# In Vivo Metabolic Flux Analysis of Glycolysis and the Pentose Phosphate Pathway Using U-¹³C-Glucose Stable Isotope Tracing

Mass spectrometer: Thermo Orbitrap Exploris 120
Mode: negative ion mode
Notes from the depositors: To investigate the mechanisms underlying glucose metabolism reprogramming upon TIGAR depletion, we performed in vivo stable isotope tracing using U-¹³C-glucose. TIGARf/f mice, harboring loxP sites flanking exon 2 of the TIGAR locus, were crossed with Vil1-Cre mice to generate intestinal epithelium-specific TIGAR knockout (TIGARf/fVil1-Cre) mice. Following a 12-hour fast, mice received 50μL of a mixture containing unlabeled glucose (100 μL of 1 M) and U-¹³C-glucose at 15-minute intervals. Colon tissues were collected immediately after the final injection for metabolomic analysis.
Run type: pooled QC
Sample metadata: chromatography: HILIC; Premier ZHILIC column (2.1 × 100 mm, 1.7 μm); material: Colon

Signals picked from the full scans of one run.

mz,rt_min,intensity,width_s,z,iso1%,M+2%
915.2144,0.32,2.8e5,1,-,-,-
703.5508,0.32,2.4e5,1,1,41,-
987.6199,0.32,2.2e5,1,-,-,-
675.5201,0.33,3.2e5,1,-,-,-
851.2020,0.33,3.2e5,1,-,-,-
605.3761,0.33,3.0e5,1,-,-,-
611.1471,0.33,2.8e5,2,-,-,-
458.2573,0.33,2.2e5,2,-,-,-
555.3836,0.33,2.0e5,1,-,-,-
407.2468,0.34,3.3e5,2,-,-,-
457.2506,0.34,2.3e5,1,-,-,-
485.2815,0.34,2.1e5,3,-,-,-
555.2846,0.34,1.8e5,2,-,-,-
711.4951,0.34,3.1e5,2,-,-,-
433.2145,0.34,2.9e5,3,-,-,-
448.0643,0.34,2.8e5,2,-,-,-
477.3585,0.34,2.5e5,2,-,-,-
547.1340,0.34,1.4e5,2,-,-,-
413.1963,0.35,3.2e5,2,-,-,-
723.4964,0.35,2.9e5,2,-,-,-
606.7950,0.35,2.7e5,4,-,-,-
474.2222,0.35,2.6e5,2,-,-,-
481.2102,0.35,2.4e5,2,-,-,-
507.0296,0.35,2.1e5,3,-,-,-
429.1928,0.35,1.9e5,2,-,-,-
442.2064,0.36,3.5e5,8,-,-,-
913.5789,0.36,3.5e5,3,-,-,-
873.5635,0.36,3.5e5,5,-,-,-
685.4801,0.36,3.1e5,2,-,-,-
479.3741,0.36,2.7e5,2,-,-,-
633.4836,0.36,2.7e5,3,-,-,-
397.2252,0.36,2.6e5,5,-,-,-
482.2088,0.36,2.1e5,3,-,-,-
455.3525,0.36,1.7e5,2,-,-,-
948.6617,0.36,2.3e5,4,-,-,-
975.6817,0.36,1.2e5,3,-,-,-
719.4860,0.37,3.5e5,2,-,-,-
848.5770,0.37,3.0e5,5,-,-,-
395.2434,0.37,2.7e5,1,-,-,-
569.3357,0.37,2.5e5,4,-,-,-
918.6184,0.37,1.3e5,5,-,-,-
912.5751,0.38,3.4e5,3,-,-,-
630.4847,0.38,3.3e5,2,-,-,-
854.5882,0.38,3.3e5,3,-,-,-
458.3309,0.38,3.1e5,3,-,-,-
585.4857,0.38,2.9e5,4,-,-,-
587.3455,0.38,2.5e5,2,-,-,-
401.2096,0.38,2.4e5,2,-,-,-
601.4594,0.38,1.9e5,5,-,-,-
724.4141,0.38,1.8e5,3,-,-,-
488.3410,0.38,1.8e5,4,-,-,-
557.3361,0.38,1.7e5,2,-,-,-
490.3567,0.38,3.1e5,3,-,-,-
947.6543,0.38,3.1e5,4,-,-,-
416.2838,0.38,2.9e5,3,-,-,-
701.4270,0.38,2.6e5,4,-,-,-
804.5717,0.38,2.6e5,6,-,-,-
425.1634,0.38,2.5e5,2,-,-,-
653.4552,0.38,2.2e5,4,-,-,-
623.4413,0.38,2.2e5,5,-,-,-
925.6677,0.38,2.2e5,3,-,-,-
584.4737,0.38,1.8e5,5,-,-,-
727.4361,0.38,1.6e5,4,-,-,-
716.5213,0.38,1.3e5,5,-,-,-
395.3166,0.38,1.3e5,2,-,-,-
663.3499,0.39,3.4e5,2,-,-,-
786.5069,0.39,3.2e5,3,-,-,-
822.4368,0.39,2.9e5,3,-,-,-
846.4355,0.39,2.8e5,3,-,-,-
970.6474,0.39,2.8e5,3,1,91,-
801.5759,0.39,2.7e5,3,-,-,-
923.6554,0.39,2.7e5,5,-,-,-
698.5115,0.39,2.4e5,2,-,-,-
561.4869,0.39,2.4e5,4,-,-,-
969.6428,0.39,2.3e5,4,-,-,-
440.2838,0.39,1.8e5,2,-,-,-
699.4133,0.39,1.7e5,4,-,-,-
694.4804,0.39,1.7e5,2,-,-,-
874.6468,0.39,1.4e5,4,-,-,-
432.2208,0.39,1.4e5,4,-,-,-
760.4899,0.40,3.5e5,3,1,64,-
463.3189,0.40,3.5e5,3,-,-,-
665.4026,0.40,3.4e5,3,1,30,-
436.2523,0.40,3.3e5,3,-,-,-
1032.7609,0.40,3.2e5,3,1,79,-
714.5072,0.40,3.1e5,4,-,-,-
627.4628,0.40,2.9e5,2,1,57,109
414.2683,0.40,2.8e5,3,-,-,-
675.4133,0.40,2.7e5,3,-,-,-
946.6461,0.40,2.5e5,3,-,-,-
897.6419,0.40,2.5e5,4,-,-,-
898.6468,0.40,2.4e5,4,-,-,-
920.6321,0.40,2.3e5,3,-,-,-
421.2721,0.40,2.3e5,3,-,-,-
474.3252,0.40,2.1e5,3,-,-,-
632.4730,0.40,2.1e5,5,-,-,-
461.2685,0.40,2.0e5,2,-,-,-
726.5422,0.40,1.9e5,3,-,-,-
780.5170,0.40,1.9e5,4,-,-,-
649.4472,0.40,1.6e5,2,-,-,-
